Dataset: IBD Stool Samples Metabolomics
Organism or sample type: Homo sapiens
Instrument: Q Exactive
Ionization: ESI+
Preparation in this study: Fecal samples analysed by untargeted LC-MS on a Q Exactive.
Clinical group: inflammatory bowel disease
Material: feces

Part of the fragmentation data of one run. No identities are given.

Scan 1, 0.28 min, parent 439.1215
{72.0811, 2} {84.0809, 2} {110.0714, 1} {130.0506, 2} {130.0868, 3} {147.1133, 2} {148.0608, 2} {201.9343, 3} {353.0531, 2} {439.1216, 100}

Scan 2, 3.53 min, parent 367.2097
{81.0701, 7} {93.0699, 6} {95.0856, 6} {107.0857, 7} {124.0760, 7} {175.0393, 6} {180.1024, 10} {332.2222, 7} {349.2000, 6} {367.2093, 100}

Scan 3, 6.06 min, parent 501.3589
{81.0700, 4} {93.0699, 3} {95.0856, 5} {109.1014, 4} {119.0855, 4} {163.1484, 3} {165.0914, 5} {179.1437, 3} {363.2079, 3} {501.3553, 100}

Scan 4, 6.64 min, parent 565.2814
{57.0705, 8} {59.0496, 11} {70.0656, 10} {81.0701, 16} {95.0858, 13} {109.1015, 9} {121.1015, 11} {133.1016, 9} {213.1241, 12} {565.2817, 100}
